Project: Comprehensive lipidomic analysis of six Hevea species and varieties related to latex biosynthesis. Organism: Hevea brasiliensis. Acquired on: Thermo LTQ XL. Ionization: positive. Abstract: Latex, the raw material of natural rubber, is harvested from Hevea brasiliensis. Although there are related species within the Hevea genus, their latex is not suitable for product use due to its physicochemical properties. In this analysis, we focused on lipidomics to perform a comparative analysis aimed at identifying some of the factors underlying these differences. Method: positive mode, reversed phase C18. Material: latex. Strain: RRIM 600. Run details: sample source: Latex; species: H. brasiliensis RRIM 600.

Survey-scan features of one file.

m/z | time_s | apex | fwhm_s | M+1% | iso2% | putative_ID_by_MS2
904.7 | 1389 | 2.0e4 | 20 | 67 | - |
668.7 | 1389 | 1.8e4 | 20 | - | - |
927.8 | 1389 | 8.1e3 | 16 | - | - |
1072.8 | 1389 | 7.9e3 | 16 | 65 | - |
698.7 | 1393 | 3.0e4 | 16 | - | - | C43H87NO5 [M+H]+
648.4 | 1397 | 2.9e5 | 14 | - | - |
647.5 | 1402 | 8.9e4 | 17 | 20 | - |
647.6 | 1402 | 7.6e4 | 13 | 23 | - |
501.3 | 1402 | 1.4e4 | 13 | - | - |
648.2 | 1402 | 1.4e4 | 13 | - | - |
1222.9 | 1402 | 6.9e3 | 41 | - | - |
647.5 | 1406 | 1.4e7 | 13 | 0 | 11 |
648.5 | 1406 | 4.3e4 | 13 | - | - |
663.5 | 1406 | 4.2e4 | 17 | - | - |
648.5 | 1406 | 3.6e4 | 13 | - | - |
648.4 | 1406 | 3.5e4 | 13 | - | - |
647.7 | 1406 | 3.4e4 | 13 | 52 | - |
648.5 | 1406 | 3.3e4 | 13 | - | - |
403.2 | 1406 | 3.3e4 | 13 | - | - |
647.7 | 1406 | 3.2e4 | 13 | 55 | - |
347.2 | 1406 | 3.1e4 | 13 | - | - |
647.2 | 1406 | 3.0e4 | 13 | 63 | - |
647.7 | 1406 | 2.9e4 | 13 | 61 | - |
648.6 | 1406 | 2.9e4 | 13 | - | - |
648.4 | 1406 | 2.9e4 | 13 | - | - |
647.7 | 1406 | 2.8e4 | 13 | 64 | - |
648.6 | 1406 | 2.7e4 | 17 | - | - |
648.4 | 1406 | 2.6e4 | 17 | - | - |
647.7 | 1406 | 2.6e4 | 13 | - | - |
647.7 | 1406 | 2.6e4 | 17 | - | - |
648.3 | 1406 | 2.5e4 | 13 | - | - |
648.3 | 1406 | 2.4e4 | 13 | - | - |
648.6 | 1406 | 2.4e4 | 13 | - | - |
647.8 | 1406 | 2.4e4 | 13 | - | - |
1129.9 | 1406 | 2.3e4 | 21 | - | - |
647.8 | 1406 | 2.1e4 | 13 | - | - |
647.8 | 1406 | 2.1e4 | 13 | - | - |
647.7 | 1406 | 2.0e4 | 13 | - | - |
648.3 | 1406 | 2.0e4 | 17 | - | - |
647.8 | 1406 | 2.0e4 | 21 | - | - |
648.3 | 1406 | 2.0e4 | 13 | - | - |
355.2 | 1406 | 2.0e4 | 21 | - | - |
647.8 | 1406 | 1.9e4 | 13 | - | - |
648.2 | 1406 | 1.9e4 | 13 | - | - |
647.1 | 1406 | 1.9e4 | 17 | - | - |
647.8 | 1406 | 1.8e4 | 13 | - | - |
647.2 | 1406 | 1.8e4 | 17 | - | - |
1106.7 | 1406 | 1.8e4 | 21 | - | - |
648.3 | 1406 | 1.8e4 | 13 | - | - |
648.2 | 1406 | 1.6e4 | 13 | - | - |
647.0 | 1406 | 1.5e4 | 17 | - | - |
647.1 | 1406 | 1.5e4 | 17 | - | - |
647.1 | 1406 | 1.5e4 | 17 | - | - |
647.1 | 1406 | 1.4e4 | 17 | - | - |
646.9 | 1406 | 1.4e4 | 13 | - | - |
648.2 | 1406 | 1.4e4 | 13 | - | - |
647.0 | 1406 | 1.3e4 | 13 | - | - |
647.0 | 1406 | 1.2e4 | 17 | - | - |
646.9 | 1406 | 1.1e4 | 13 | - | - |
647.0 | 1406 | 1.1e4 | 13 | - | - |
646.9 | 1406 | 1.0e4 | 13 | - | - |
646.7 | 1406 | 9.4e3 | 13 | - | - |
333.2 | 1406 | 9.3e3 | 25 | - | - |
646.9 | 1406 | 8.3e3 | 13 | - | - |
646.8 | 1406 | 8.0e3 | 13 | - | - |
1163.7 | 1406 | 7.3e3 | 29 | - | - |
281.1 | 1406 | 7.0e3 | 58 | - | - |
225.1 | 1406 | 6.8e3 | 29 | - | - |
647.5 | 1410 | 9.8e6 | 17 | 0 | 15 |
648.5 | 1410 | 4.4e6 | 23 | 34 | 6 |
1146.6 | 1410 | 7.5e3 | 41 | - | - |
648.5 | 1414 | 2.2e6 | 12 | 66 | 12 |
837.7 | 1414 | 1.5e5 | 16 | 61 | - |
832.7 | 1414 | 8.8e4 | 16 | - | - |
853.6 | 1414 | 4.6e4 | 16 | 68 | - |
968.8 | 1414 | 3.5e4 | 12 | - | - |
941.7 | 1414 | 1.7e4 | 12 | - | - |
807.2 | 1414 | 1.3e4 | 238 | - | - |
863.7 | 1422 | 4.0e5 | 20 | 58 | 17 |
858.7 | 1422 | 3.9e5 | 20 | 58 | 19 | C53H96NO7+
886.7 | 1422 | 2.5e5 | 20 | 67 | 18 |
397.4 | 1422 | 1.1e5 | 20 | 26 | - |
880.6 | 1422 | 7.7e4 | 20 | 33 | - |
818.7 | 1422 | 5.5e4 | 16 | 65 | 14 |
846.7 | 1422 | 4.5e4 | 16 | - | - |
741.7 | 1422 | 3.4e4 | 16 | 44 | - |
712.7 | 1422 | 2.3e4 | 16 | - | - |
948.6 | 1422 | 1.5e4 | 12 | - | - |
872.7 | 1422 | 1.5e4 | 12 | - | - |
1079.8 | 1426 | 1.1e4 | 12 | - | - |
1074.8 | 1430 | 2.2e4 | 20 | 78 | - |
519.2 | 1430 | 6.6e3 | 98 | - | - |
922.7 | 1434 | 8.1e3 | 20 | - | - |
884.7 | 1438 | 4.0e4 | 16 | 55 | - |
906.7 | 1438 | 2.6e4 | 16 | 63 | 23 |
1224.9 | 1438 | 1.3e4 | 45 | - | - |
1229.9 | 1438 | 1.2e4 | 41 | 80 | - |
1010.8 | 1438 | 1.1e4 | 24 | 72 | - |
782.7 | 1438 | 7.2e3 | 20 | 54 | - |
699.6 | 1442 | 7.2e4 | 21 | 41 | - |
1039.8 | 1442 | 9.9e3 | 25 | - | - |
721.6 | 1442 | 9.3e3 | 12 | - | - |
852.6 | 1442 | 8.5e3 | 16 | - | - |
730.7 | 1446 | 8.6e3 | 16 | - | - |
664.5 | 1450 | 2.5e4 | 12 | 26 | - |
708.5 | 1450 | 1.6e4 | 16 | - | - |
851.7 | 1454 | 1.4e4 | 25 | - | - |
1225.9 | 1458 | 9.6e3 | 49 | - | - |
1055.3 | 1462 | 8.5e3 | 20 | - | - |
1076.8 | 1466 | 2.7e4 | 20 | 67 | - |
1081.8 | 1466 | 1.2e4 | 20 | 63 | - |
371.1 | 1466 | 8.3e3 | 180 | - | - |
860.7 | 1471 | 4.4e5 | 20 | - | - | C53H98NO7+
888.8 | 1471 | 3.5e5 | 20 | 60 | 18 |
866.7 | 1471 | 2.8e5 | 20 | 33 | 8 |
881.7 | 1471 | 1.5e5 | 20 | 61 | 18 |
397.4 | 1471 | 1.2e5 | 12 | 30 | - | C29H49+
862.7 | 1471 | 8.1e4 | 20 | 18 | - |
840.7 | 1471 | 2.1e4 | 24 | 49 | - |
429.3 | 1471 | 1.9e4 | 24 | 28 | - |
874.7 | 1471 | 1.8e4 | 16 | 46 | - |
950.7 | 1471 | 1.7e4 | 16 | - | - |
795.6 | 1471 | 1.4e4 | 16 | - | - |
923.6 | 1471 | 9.7e3 | 16 | - | - |
750.6 | 1475 | 4.3e4 | 16 | - | - |
751.6 | 1475 | 3.3e4 | 16 | - | - |
768.7 | 1475 | 2.4e4 | 12 | 45 | - |
749.6 | 1475 | 1.2e4 | 16 | - | - |
683.6 | 1475 | 7.1e3 | 57 | - | - |
1231.9 | 1479 | 1.9e4 | 41 | 80 | - |
1226.9 | 1479 | 1.9e4 | 45 | 83 | - |
205.2 | 1479 | 1.9e4 | 16 | - | - |
1003.3 | 1479 | 1.3e4 | 192 | - | - |
789.6 | 1479 | 8.3e3 | 16 | - | - |
219.1 | 1479 | 8.0e3 | 24 | - | - |
718.6 | 1483 | 3.4e5 | 16 | 52 | 14 |
690.6 | 1483 | 2.8e5 | 16 | 56 | 15 |
673.6 | 1483 | 1.4e5 | 16 | 51 | 14 |
413.3 | 1483 | 8.9e4 | 20 | 29 | - |
695.5 | 1483 | 6.5e4 | 16 | 50 | 12 |
453.3 | 1483 | 4.1e4 | 16 | 33 | - |
711.5 | 1483 | 4.0e4 | 16 | 50 | - |
481.4 | 1483 | 2.5e4 | 16 | 29 | - |
467.4 | 1483 | 1.8e4 | 16 | - | - |
263.2 | 1483 | 9.7e3 | 20 | - | - |
617.5 | 1483 | 8.7e3 | 28 | - | - |
537.4 | 1483 | 6.9e3 | 16 | - | - |
1062.9 | 1487 | 1.3e4 | 12 | - | - |
1036.8 | 1491 | 1.6e4 | 20 | 65 | - |
427.3 | 1499 | 2.2e4 | 16 | - | - |
1128.3 | 1499 | 1.4e4 | 16 | 101 | - |
1030.8 | 1499 | 1.1e4 | 28 | - | - |
1052.8 | 1499 | 7.5e3 | 20 | - | - |
886.8 | 1503 | 5.4e4 | 16 | 62 | - |
914.8 | 1503 | 3.7e4 | 16 | 68 | - |
732.6 | 1503 | 3.1e4 | 16 | 53 | - |
704.6 | 1503 | 2.4e4 | 16 | 48 | - |
809.7 | 1503 | 1.7e4 | 16 | 67 | - |
709.5 | 1503 | 6.7e3 | 16 | - | - |
1078.8 | 1507 | 2.3e4 | 20 | 72 | 23 |
1084.8 | 1507 | 8.5e3 | 16 | - | - |
933.7 | 1511 | 3.9e4 | 16 | 58 | - |
1228.9 | 1515 | 2.3e4 | 20 | 70 | - |
1233.9 | 1515 | 2.3e4 | 20 | 63 | - |
697.2 | 1515 | 1.3e4 | 399 | 45 | - |
813.2 | 1515 | 7.4e3 | 150 | - | - |
1001.7 | 1519 | 6.5e4 | 16 | 61 | 22 |
291.2 | 1519 | 1.4e4 | 20 | - | - |
994.8 | 1519 | 1.0e4 | 48 | 61 | 25 |
964.7 | 1523 | 2.9e5 | 20 | 35 | 8 |
1008.8 | 1523 | 2.3e5 | 16 | 83 | 30 |
980.8 | 1523 | 1.2e5 | 16 | 62 | 17 |
985.7 | 1523 | 7.8e4 | 16 | 67 | 24 |
893.7 | 1523 | 3.8e4 | 24 | 54 | - |
415.2 | 1523 | 3.8e4 | 20 | - | - |
916.8 | 1523 | 3.0e4 | 20 | 56 | 22 |
888.8 | 1523 | 2.8e4 | 20 | 73 | - |
655.5 | 1523 | 1.4e4 | 16 | - | - |
909.7 | 1523 | 1.3e4 | 16 | 76 | - |
1062.9 | 1523 | 1.0e4 | 20 | 87 | - |
720.6 | 1527 | 2.8e5 | 16 | 55 | 16 |
694.6 | 1527 | 1.3e5 | 16 | 52 | 12 |
693.6 | 1527 | 1.2e5 | 16 | - | - |
666.6 | 1527 | 1.2e5 | 16 | 48 | - | C44H76NO3+
675.6 | 1527 | 1.0e5 | 20 | 52 | - |
697.6 | 1527 | 5.5e4 | 16 | 41 | - |
389.3 | 1527 | 4.7e4 | 16 | - | - |
429.3 | 1527 | 3.3e4 | 16 | 30 | - |
455.4 | 1527 | 3.3e4 | 20 | 26 | - |
713.5 | 1527 | 3.3e4 | 12 | - | - |
650.6 | 1527 | 2.9e4 | 16 | - | - |
469.4 | 1527 | 2.6e4 | 16 | - | - |
483.4 | 1527 | 2.5e4 | 16 | - | - |
671.5 | 1527 | 2.5e4 | 16 | - | - |
205.2 | 1527 | 2.1e4 | 12 | - | - |
443.4 | 1527 | 1.8e4 | 16 | - | - |
687.5 | 1527 | 1.7e4 | 16 | - | - |
593.5 | 1527 | 1.5e4 | 12 | - | - |
457.4 | 1527 | 1.5e4 | 16 | - | - |
706.6 | 1527 | 1.3e4 | 16 | - | - |
205.1 | 1527 | 1.1e4 | 16 | - | - |
263.2 | 1527 | 9.7e3 | 12 | - | - |
411.3 | 1527 | 9.0e3 | 20 | - | - |
219.1 | 1527 | 8.3e3 | 16 | - | - |
647.5 | 1531 | 4.8e4 | 16 | 40 | - |
1203.3 | 1531 | 2.0e4 | 16 | 93 | - |
715.2 | 1531 | 1.7e4 | 602 | - | - |
1202.3 | 1531 | 1.6e4 | 16 | - | - |
977.7 | 1535 | 1.0e5 | 20 | 61 | 22 |
905.7 | 1535 | 2.9e4 | 12 | 65 | - |
1023.8 | 1535 | 2.5e4 | 20 | 41 | - |
950.8 | 1535 | 1.9e4 | 32 | 64 | - |
999.7 | 1535 | 1.2e4 | 20 | - | - |
1015.7 | 1535 | 9.4e3 | 20 | - | - |
1317.4 | 1535 | 6.3e3 | 12 | - | - |
1194.4 | 1539 | 9.0e3 | 16 | - | - |
429.1 | 1539 | 8.6e3 | 356 | - | - |
1192.4 | 1539 | 8.3e3 | 20 | - | - |
1080.9 | 1543 | 1.3e4 | 20 | - | - |
838.7 | 1543 | 6.5e3 | 16 | - | - |
935.7 | 1547 | 1.2e5 | 16 | 65 | 21 |
981.8 | 1547 | 5.5e4 | 20 | 38 | 11 |
991.8 | 1547 | 3.0e4 | 16 | 69 | - |
734.6 | 1547 | 2.3e4 | 12 | 57 | - |
953.8 | 1547 | 2.2e4 | 16 | - | - |
957.7 | 1547 | 1.9e4 | 16 | 66 | - |
973.7 | 1547 | 1.6e4 | 16 | - | - |
706.6 | 1547 | 1.6e4 | 16 | 51 | - |
403.3 | 1547 | 1.2e4 | 24 | - | - |
1037.8 | 1547 | 8.5e3 | 12 | - | - |
1036.8 | 1547 | 7.9e3 | 29 | - | - |
680.6 | 1551 | 1.4e4 | 33 | 43 | - |
1230.9 | 1551 | 1.2e4 | 45 | - | - |
880.7 | 1551 | 1.0e4 | 16 | - | - |
1235.9 | 1551 | 8.3e3 | 20 | 86 | - |
864.7 | 1551 | 6.5e3 | 25 | - | - |
894.8 | 1560 | 4.6e4 | 20 | 59 | - |
922.8 | 1560 | 3.5e4 | 29 | 64 | - |
1064.9 | 1560 | 1.5e4 | 20 | 65 | - |
949.7 | 1560 | 1.3e4 | 24 | - | - |
1005.8 | 1560 | 9.5e3 | 20 | 53 | - |
683.6 | 1564 | 5.3e4 | 20 | - | - |
1277.4 | 1564 | 2.3e4 | 12 | - | - |
881.7 | 1564 | 1.0e4 | 20 | - | - |
1069.8 | 1564 | 9.6e3 | 20 | - | - |
1393.4 | 1564 | 7.3e3 | 16 | - | - |
1390.3 | 1564 | 6.9e3 | 28 | 135 | - |
790.4 | 1564 | 6.6e3 | 49 | - | - |
1266.4 | 1568 | 1.2e4 | 20 | 117 | - |
866.8 | 1568 | 1.1e4 | 20 | - | - |
894.8 | 1568 | 1.1e4 | 16 | - | - |
1269.4 | 1568 | 8.6e3 | 24 | - | - |
907.7 | 1572 | 1.0e5 | 16 | 62 | 26 |
952.8 | 1572 | 7.1e4 | 20 | 69 | - |
929.7 | 1572 | 1.8e4 | 16 | 73 | - |
945.7 | 1572 | 1.6e4 | 16 | - | - |
684.6 | 1576 | 6.0e5 | 16 | 19 | 3 |
413.3 | 1576 | 5.5e5 | 12 | 25 | 4 |
728.7 | 1576 | 4.8e5 | 16 | 51 | 11 |
708.6 | 1576 | 3.9e4 | 16 | - | - |
714.6 | 1576 | 3.6e4 | 16 | 47 | - |
219.2 | 1576 | 1.4e4 | 16 | - | - |
720.6 | 1576 | 1.3e4 | 20 | 62 | - |
1129.9 | 1576 | 1.0e4 | 145 | - | - |
257.2 | 1576 | 6.2e3 | 20 | - | - |
694.6 | 1580 | 6.6e5 | 16 | 48 | 13 | C46H80NO3+
700.6 | 1580 | 4.9e5 | 20 | 16 | 10 |
677.6 | 1580 | 3.0e5 | 16 | 48 | 11 |
705.6 | 1580 | 2.2e5 | 20 | 49 | 8 |
417.3 | 1580 | 1.7e5 | 12 | 36 | - |
937.7 | 1580 | 1.5e5 | 16 | 65 | - |
457.4 | 1580 | 1.2e5 | 16 | 23 | - |
699.6 | 1580 | 1.0e5 | 16 | 46 | - |
982.8 | 1580 | 8.0e4 | 20 | 73 | 22 |
203.1 | 1580 | 7.0e4 | 20 | - | - |
721.6 | 1580 | 7.0e4 | 20 | 56 | 10 |
485.4 | 1580 | 6.7e4 | 16 | 35 | - |
715.5 | 1580 | 6.6e4 | 16 | 55 | - |
431.3 | 1580 | 6.3e4 | 20 | 25 | - |
471.4 | 1580 | 5.9e4 | 16 | 33 | - |
265.3 | 1580 | 4.7e4 | 16 | - | - |
954.8 | 1580 | 4.7e4 | 28 | 68 | - |
708.6 | 1580 | 3.9e4 | 20 | - | - |
205.2 | 1580 | 3.5e4 | 12 | - | - |
595.5 | 1580 | 3.2e4 | 16 | 48 | - |
553.5 | 1580 | 2.4e4 | 16 | 49 | - |
621.5 | 1580 | 2.2e4 | 16 | - | - |
205.1 | 1580 | 2.1e4 | 12 | - | - |
750.6 | 1580 | 1.9e4 | 24 | - | - |
975.7 | 1580 | 1.7e4 | 16 | - | - |
393.3 | 1580 | 1.6e4 | 12 | - | - |
219.1 | 1580 | 1.5e4 | 20 | - | - |
539.4 | 1580 | 1.4e4 | 20 | - | - |
411.3 | 1580 | 1.2e4 | 16 | - | - |
725.7 | 1580 | 1.2e4 | 16 | - | - |
756.7 | 1580 | 1.2e4 | 28 | 66 | - |
607.5 | 1580 | 9.7e3 | 28 | - | - |
443.4 | 1580 | 8.0e3 | 28 | - | - |
748.7 | 1580 | 7.6e3 | 20 | - | - |
221.1 | 1580 | 7.5e3 | 32 | - | - |
291.2 | 1580 | 7.1e3 | 40 | - | - |
499.4 | 1580 | 6.8e3 | 24 | - | - |
413.3 | 1584 | 3.8e5 | 32 | 37 | 6 |
959.7 | 1584 | 2.5e4 | 16 | 74 | - |
341.1 | 1584 | 8.0e3 | 97 | - | - |
1350.4 | 1588 | 1.5e4 | 12 | 103 | - |
1467.4 | 1588 | 1.1e4 | 16 | - | - |
896.8 | 1592 | 1.7e5 | 20 | 69 | 23 | TG 54:6, C57H98O6 [M+NH4]+
924.8 | 1592 | 1.3e5 | 20 | 33 | - |
870.8 | 1592 | 2.8e4 | 16 | 55 | - |
599.5 | 1592 | 2.8e4 | 16 | - | - |
901.7 | 1592 | 2.7e4 | 16 | - | - |
1341.4 | 1592 | 1.9e4 | 16 | 95 | - |
1340.4 | 1592 | 1.3e4 | 12 | - | - |
736.7 | 1596 | 1.2e5 | 16 | - | - |
708.6 | 1596 | 1.1e5 | 12 | 51 | 15 |
431.3 | 1596 | 1.0e5 | 16 | 27 | - |
691.6 | 1596 | 5.0e4 | 16 | 57 | - |
738.7 | 1596 | 2.0e4 | 12 | - | - |
1066.9 | 1596 | 1.8e4 | 16 | - | - |
1022.9 | 1596 | 1.7e4 | 12 | - | - |
917.7 | 1596 | 1.7e4 | 24 | 75 | - |
951.8 | 1596 | 1.4e4 | 20 | - | - |
838.7 | 1596 | 1.3e4 | 16 | 66 | - |
883.7 | 1600 | 2.8e4 | 16 | - | - |
909.8 | 1604 | 1.5e5 | 16 | 69 | 21 | C58H101O7+
954.8 | 1604 | 1.0e5 | 16 | 65 | 24 |
926.8 | 1604 | 5.9e4 | 20 | - | - |
931.7 | 1604 | 2.5e4 | 16 | - | - |
947.7 | 1604 | 1.7e4 | 16 | - | - |
768.7 | 1604 | 8.2e3 | 20 | - | - |
894.8 | 1608 | 2.4e4 | 20 | 68 | - |
922.8 | 1608 | 1.9e4 | 16 | - | - |
794.7 | 1608 | 6.9e3 | 32 | 64 | - |
1426.4 | 1612 | 1.9e4 | 12 | - | - |
1424.4 | 1612 | 1.5e4 | 16 | - | - |
1414.4 | 1612 | 1.3e4 | 20 | 140 | - |
1428.4 | 1612 | 1.2e4 | 16 | - | - |
1539.5 | 1612 | 1.0e4 | 20 | 120 | - |
1024.9 | 1612 | 7.7e3 | 32 | - | - |
939.8 | 1616 | 2.8e4 | 24 | 53 | 19 |
976.8 | 1616 | 2.2e4 | 16 | - | - |
948.8 | 1616 | 1.3e4 | 16 | 95 | - |
846.8 | 1616 | 1.0e4 | 20 | 56 | - |
820.7 | 1616 | 1.0e4 | 28 | - | - |
355.2 | 1616 | 8.2e3 | 52 | - | - |
1291.4 | 1616 | 7.3e3 | 16 | - | - |
445.1 | 1616 | 6.8e3 | 57 | - | - |
872.8 | 1620 | 7.7e4 | 20 | 65 | - |
601.5 | 1620 | 3.2e4 | 20 | 36 | - |
984.8 | 1620 | 1.3e4 | 20 | 77 | - |
782.7 | 1620 | 1.1e4 | 24 | 53 | - |
575.5 | 1620 | 1.1e4 | 16 | - | - |
893.7 | 1620 | 6.9e3 | 16 | 81 | - |
722.6 | 1624 | 3.6e5 | 16 | 50 | 16 | C48H84NO3+
898.8 | 1624 | 3.2e5 | 16 | 66 | 23 | TG 54:5, C57H100O6 [M+NH4]+
750.7 | 1624 | 2.9e5 | 16 | 57 | 16 |
926.8 | 1624 | 2.0e5 | 16 | 64 | - |
705.6 | 1624 | 9.5e4 | 16 | 60 | - |
728.7 | 1624 | 8.6e4 | 65 | - | - |
445.4 | 1624 | 4.8e4 | 16 | - | - |
903.7 | 1624 | 3.7e4 | 16 | 71 | - |
485.4 | 1624 | 3.2e4 | 16 | 30 | - |
736.7 | 1624 | 3.1e4 | 28 | - | - |
1022.9 | 1624 | 2.3e4 | 20 | 59 | - |
499.4 | 1624 | 2.2e4 | 16 | - | - |
599.5 | 1624 | 2.2e4 | 16 | 44 | - |
513.4 | 1624 | 2.2e4 | 16 | - | - |
919.7 | 1624 | 2.1e4 | 16 | 82 | - |
743.6 | 1624 | 2.1e4 | 16 | - | - |
293.3 | 1624 | 1.7e4 | 20 | - | - |
205.2 | 1624 | 1.4e4 | 16 | - | - |
881.8 | 1624 | 1.1e4 | 12 | - | - |
885.8 | 1628 | 1.8e4 | 16 | 80 | - |
808.7 | 1628 | 9.8e3 | 24 | 44 | - |
826.7 | 1628 | 9.3e3 | 16 | - | - |
911.8 | 1632 | 1.0e5 | 16 | 61 | - |
413.3 | 1632 | 7.7e4 | 40 | - | - | C24H45O3S+
956.8 | 1632 | 6.1e4 | 16 | 60 | - |
1490.5 | 1632 | 2.8e4 | 16 | 71 | - |
1498.4 | 1632 | 1.3e4 | 16 | 146 | - |
1365.4 | 1632 | 1.1e4 | 24 | 109 | - |
371.1 | 1632 | 9.7e3 | 60 | - | - |
950.7 | 1632 | 7.9e3 | 24 | - | - |
866.7 | 1636 | 4.3e4 | 12 | 71 | - |
894.8 | 1636 | 2.1e4 | 16 | - | - |
459.4 | 1636 | 1.2e4 | 12 | - | - |
647.5 | 1640 | 1.4e5 | 16 | 41 | - |
791.2 | 1640 | 3.9e4 | 437 | - | - |
663.5 | 1640 | 3.5e4 | 28 | 67 | - |
796.7 | 1640 | 2.7e4 | 28 | 55 | - |
699.6 | 1640 | 2.7e4 | 20 | - | - |
764.7 | 1640 | 1.5e4 | 28 | 49 | - |
523.5 | 1640 | 1.1e4 | 24 | - | - |
341.1 | 1640 | 7.4e3 | 61 | - | - |
848.8 | 1644 | 2.6e4 | 12 | 49 | - |
1010.5 | 1644 | 2.1e4 | 352 | - | - |
822.8 | 1644 | 2.0e4 | 24 | 70 | - |
1562.5 | 1644 | 1.8e4 | 12 | 153 | - |
1487.1 | 1644 | 1.8e4 | 20 | 110 | - |
